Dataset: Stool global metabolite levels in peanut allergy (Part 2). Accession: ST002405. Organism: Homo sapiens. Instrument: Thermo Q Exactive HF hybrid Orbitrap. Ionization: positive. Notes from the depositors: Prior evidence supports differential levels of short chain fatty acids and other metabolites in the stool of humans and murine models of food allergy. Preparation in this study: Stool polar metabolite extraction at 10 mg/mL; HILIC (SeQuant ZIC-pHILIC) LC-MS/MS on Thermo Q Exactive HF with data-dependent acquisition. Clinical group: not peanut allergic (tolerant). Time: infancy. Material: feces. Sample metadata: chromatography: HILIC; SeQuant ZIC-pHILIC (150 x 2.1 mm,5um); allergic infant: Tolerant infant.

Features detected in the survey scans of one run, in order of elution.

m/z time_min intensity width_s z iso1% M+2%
337.177 3.69 4.0e5 13 - - -
146.060 3.69 3.8e5 12 - - -
144.066 3.69 3.6e5 16 - - -
72.082 3.69 2.9e5 9 - - -
425.238 3.69 2.8e5 18 - - -
152.129 3.69 2.8e5 28 - - -
187.099 3.69 2.5e5 12 - - -
487.381 3.69 1.7e5 21 - - -
136.076 3.69 1.7e5 8 - - -
226.108 3.69 1.6e5 16 - - -
305.151 3.69 1.6e5 27 - - -
192.102 3.69 1.5e5 10 - - -
128.108 3.71 4.7e5 31 - - -
118.087 3.71 3.7e5 12 - - -
158.082 3.71 2.3e5 17 - - -
369.120 3.71 1.9e5 12 - - -
470.230 3.71 1.0e5 17 - - -
128.107 3.74 6.2e5 26 - - -
165.048 3.74 4.0e5 13 - - -
258.150 3.74 3.6e5 8 1 29 -
486.382 3.74 2.4e5 20 - - -
331.217 3.74 2.2e5 12 - - -
177.055 3.74 1.7e5 19 - - -
138.092 3.74 1.5e5 37 - - -
359.264 3.74 1.5e5 12 - - -
134.064 3.74 1.4e5 7 - - -
504.262 3.74 1.4e5 20 - - -
139.018 3.74 1.4e5 14 - - -
173.167 3.74 1.4e5 27 - - -
637.441 3.74 1.4e5 27 - - -
236.092 3.74 1.3e5 12 - - -
202.108 3.74 1.1e5 14 - - -
250.110 3.74 1.1e5 12 - - -
118.066 3.74 1.1e5 20 - - -
248.150 3.74 1.0e5 19 - - -
286.185 3.77 6.7e5 34 - - -
212.149 3.77 5.9e5 17 - - -
321.146 3.77 1.8e5 20 - - -
186.113 3.77 1.7e5 18 - - -
164.107 3.77 1.6e5 12 - - -
124.076 3.77 1.6e5 12 - - -
139.087 3.77 1.5e5 12 - - -
72.045 3.77 1.4e5 7 - - -
285.134 3.77 1.3e5 14 - - -
208.081 3.77 1.0e5 8 - - -
156.102 3.79 7.2e5 20 - - -
286.187 3.79 6.0e5 20 - - -
261.124 3.79 5.7e5 36 - - -
324.162 3.79 4.6e5 56 1 9 -
345.251 3.79 3.9e5 10 1 14 -
88.076 3.79 3.7e5 12 - - -
166.087 3.79 3.4e5 28 - - -
164.071 3.79 3.2e5 33 - - -
163.133 3.79 3.2e5 30 - - -
172.588 3.79 3.1e5 22 - - -
185.129 3.79 3.1e5 19 - - -
269.161 3.79 3.0e5 18 - - -
173.672 3.79 3.0e5 9 - - -
269.158 3.79 2.9e5 32 - - -
440.299 3.79 2.7e5 36 1 37 -
173.211 3.79 2.1e5 19 - - -
218.139 3.79 2.0e5 15 - - -
146.981 3.79 1.9e5 8 - - -
366.237 3.79 1.8e5 15 - - -
210.076 3.79 1.8e5 24 - - -
236.093 3.79 1.6e5 15 - - -
142.123 3.79 1.5e5 8 - - -
213.123 3.79 1.3e5 16 - - -
408.309 3.79 1.2e5 30 - - -
459.213 3.79 1.2e5 9 - - -
86.354 3.79 1.1e5 7 - - -
107.869 3.79 1.1e5 7 - - -
247.111 3.79 1.1e5 7 - - -
96.216 3.79 1.0e5 13 - - -
86.097 3.82 4.4e5 44 - - -
324.165 3.82 4.4e5 80 1 10 -
146.118 3.82 3.5e5 15 - - -
189.132 3.82 2.8e5 12 - - -
203.103 3.82 2.3e5 17 - - -
152.017 3.82 1.9e5 7 - - -
329.148 3.82 1.3e5 7 - - -
198.053 3.82 1.3e5 7 - - -
72.045 3.82 1.2e5 17 - - -
219.113 3.82 1.0e5 10 - - -
345.248 3.85 4.3e5 21 1 27 -
103.087 3.85 3.6e5 20 - - -
113.108 3.85 3.5e5 18 - - -
195.111 3.85 2.9e5 21 - - -
177.055 3.85 2.0e5 12 - - -
155.118 3.85 1.7e5 15 - - -
136.076 3.85 1.7e5 16 - - -
174.173 3.85 1.5e5 16 - - -
264.143 3.85 1.3e5 9 - - -
174.090 3.85 1.3e5 19 - - -
182.129 3.85 1.2e5 13 - - -
72.081 3.88 3.2e5 12 - - -
468.251 3.88 2.1e5 13 - - -
74.097 3.88 1.5e5 22 - - -
209.101 3.88 1.1e5 14 - - -
173.089 3.91 5.8e5 12 1 19 -
182.081 3.91 5.7e5 33 - - -
194.082 3.91 4.0e5 31 - - -
154.087 3.91 3.7e5 30 - - -
142.087 3.91 3.1e5 13 - - -
369.116 3.91 2.3e5 21 - - -
152.017 3.91 2.1e5 7 - - -
198.053 3.91 2.0e5 10 - - -
215.176 3.91 1.7e5 13 - - -
172.590 3.91 1.7e5 15 - - -
124.076 3.91 1.7e5 8 - - -
181.026 3.91 1.3e5 13 - - -
185.100 3.91 1.3e5 19 - - -
487.284 3.91 1.1e5 13 - - -
234.077 3.91 1.0e5 13 - - -
213.124 3.91 1.0e5 15 - - -
167.994 3.94 7.2e5 13 - - -
100.094 3.94 6.0e5 7 - - -
144.983 3.94 3.4e5 29 - - -
196.097 3.94 2.7e5 11 - - -
173.212 3.94 1.9e5 15 - - -
180.160 3.94 1.8e5 20 - - -
505.294 3.94 1.6e5 13 - - -
172.630 3.94 1.4e5 22 - - -
173.629 3.94 1.3e5 20 - - -
211.145 3.94 1.3e5 8 - - -
149.118 3.94 1.2e5 15 - - -
182.118 3.94 1.1e5 18 - - -
243.135 3.94 1.1e5 21 - - -
187.108 3.94 1.0e5 18 - - -
231.133 3.96 3.3e5 22 - - -
150.058 3.96 3.2e5 8 - - -
251.104 3.96 1.9e5 17 - - -
339.165 3.96 1.6e5 10 - - -
288.193 3.96 1.5e5 54 - - -
248.149 3.96 1.4e5 12 - - -
222.113 3.96 1.2e5 8 - - -
195.059 3.96 1.1e5 9 - - -
169.097 3.99 4.1e5 17 - - -
345.144 3.99 3.7e5 19 - - -
156.102 3.99 3.1e5 12 - - -
113.108 3.99 2.8e5 9 - - -
472.361 3.99 2.7e5 31 - - -
115.095 3.99 2.1e5 12 - - -
194.065 3.99 2.0e5 8 - - -
175.129 3.99 1.6e5 11 - - -
251.102 3.99 1.5e5 11 - - -
218.102 3.99 1.4e5 9 - - -
224.042 3.99 1.3e5 8 - - -
615.319 3.99 1.2e5 24 - - -
243.134 3.99 1.1e5 38 - - -
211.108 4.01 5.7e5 25 - - -
506.281 4.01 5.5e5 44 1 40 -
485.348 4.01 2.4e5 27 - - -
174.056 4.01 2.3e5 39 - - -
184.116 4.01 2.0e5 22 - - -
173.105 4.01 1.8e5 31 - - -
201.124 4.01 1.7e5 9 - - -
146.081 4.01 1.6e5 15 - - -
161.081 4.01 1.4e5 6 - - -
124.076 4.01 1.3e5 18 - - -
332.218 4.01 1.2e5 15 - - -
77.736 4.01 1.1e5 5 - - -
211.109 4.03 3.9e5 23 - - -
273.182 4.03 2.0e5 22 - - -
318.201 4.03 1.9e5 9 - - -
173.047 4.03 1.7e5 14 - - -
302.207 4.03 1.7e5 20 - - -
195.111 4.03 1.6e5 6 - - -
170.081 4.03 1.5e5 15 - - -
623.304 4.03 1.2e5 12 - - -
174.059 4.06 5.4e5 22 - - -
193.072 4.06 4.8e5 18 - - -
100.314 4.06 3.9e5 14 - - -
152.129 4.06 2.7e5 7 - - -
175.108 4.06 2.2e5 24 - - -
150.059 4.06 2.2e5 10 - - -
169.117 4.06 2.2e5 9 - - -
189.132 4.06 1.9e5 17 - - -
90.056 4.06 1.9e5 14 - - -
173.152 4.06 1.8e5 25 - - -
213.160 4.06 1.8e5 23 - - -
205.119 4.06 1.5e5 32 - - -
419.316 4.06 1.3e5 9 - - -
95.061 4.06 1.1e5 12 - - -
152.071 4.08 6.6e5 6 - - -
168.123 4.08 5.9e5 25 - - -
240.133 4.08 5.4e5 25 - - -
100.087 4.08 4.7e5 18 - - -
100.086 4.08 4.7e5 22 - - -
130.086 4.08 3.9e5 9 - - -
100.040 4.08 3.4e5 9 - - -
196.097 4.08 3.0e5 20 - - -
100.296 4.08 1.7e5 20 - - -
86.360 4.08 1.6e5 9 - - -
314.180 4.08 1.5e5 13 - - -
107.875 4.08 1.5e5 12 - - -
128.071 4.08 1.4e5 18 - - -
77.939 4.08 1.2e5 18 - - -
354.283 4.11 2.0e5 9 - - -
98.061 4.11 1.6e5 9 - - -
